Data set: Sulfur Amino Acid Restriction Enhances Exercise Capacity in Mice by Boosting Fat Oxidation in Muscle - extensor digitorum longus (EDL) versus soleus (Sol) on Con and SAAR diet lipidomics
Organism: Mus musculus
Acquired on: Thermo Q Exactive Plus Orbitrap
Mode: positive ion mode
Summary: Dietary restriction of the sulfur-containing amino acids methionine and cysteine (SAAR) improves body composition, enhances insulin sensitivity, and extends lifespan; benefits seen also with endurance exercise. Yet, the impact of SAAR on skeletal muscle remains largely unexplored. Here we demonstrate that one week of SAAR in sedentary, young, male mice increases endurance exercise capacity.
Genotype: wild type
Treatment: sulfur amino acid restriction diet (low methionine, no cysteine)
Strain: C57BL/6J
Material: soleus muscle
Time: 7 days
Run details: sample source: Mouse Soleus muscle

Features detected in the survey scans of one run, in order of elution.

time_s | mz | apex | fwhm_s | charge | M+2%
1083 | 527.482 | 1.1e6 | 11 | 1 | -
1083 | 976.694 | 5.4e5 | 8 | 1 | -
1083 | 894.775 | 5.2e5 | 18 | 1 | -
1083 | 944.790 | 3.4e5 | 27 | - | -
1083 | 273.257 | 3.4e5 | 29 | - | -
1084 | 960.821 | 1.5e6 | 14 | 1 | -
1084 | 570.545 | 7.4e5 | 8 | - | -
1084 | 553.519 | 5.8e5 | 7 | - | -
1084 | 678.675 | 5.8e5 | 10 | - | -
1084 | 705.602 | 5.2e5 | 8 | - | -
1084 | 878.779 | 4.3e5 | 21 | 1 | -
1084 | 936.804 | 3.7e5 | 8 | - | -
1084 | 812.732 | 3.5e5 | 6 | - | -
1085 | 840.764 | 2.7e6 | 11 | 1 | 17
1085 | 937.745 | 2.0e6 | 14 | 1 | -
1085 | 583.425 | 1.9e6 | 10 | 1 | -
1085 | 956.826 | 1.1e6 | 14 | 1 | -
1087 | 754.691 | 3.3e6 | 10 | 1 | 16
1087 | 842.665 | 1.4e6 | 8 | 1 | -
1087 | 768.708 | 1.3e6 | 10 | 1 | 32
1087 | 551.503 | 8.7e5 | 13 | - | -
1087 | 772.644 | 7.0e5 | 10 | 1 | -
1087 | 529.461 | 6.8e5 | 10 | 1 | -
1087 | 584.561 | 5.6e5 | 8 | - | -
1087 | 904.795 | 4.8e5 | 31 | 1 | -
1087 | 968.827 | 4.3e5 | 15 | 1 | -
1088 | 983.846 | 4.1e5 | 13 | - | -
1088 | 484.451 | 3.7e5 | 7 | - | -
1088 | 741.679 | 3.4e5 | 8 | - | -
1090 | 591.607 | 8.3e5 | 28 | 1 | -
1090 | 411.346 | 7.9e5 | 13 | - | -
1090 | 980.790 | 6.9e5 | 27 | 1 | -
1090 | 794.618 | 5.0e5 | 21 | 1 | -
1090 | 854.744 | 3.9e5 | 13 | - | -
1090 | 637.613 | 3.7e5 | 6 | - | -
1091 | 958.806 | 1.8e6 | 14 | 1 | -
1091 | 766.691 | 1.7e6 | 14 | 1 | -
1091 | 577.518 | 1.3e6 | 13 | 1 | -
1091 | 888.707 | 1.1e6 | 18 | 1 | -
1091 | 920.791 | 1.0e6 | 14 | 1 | -
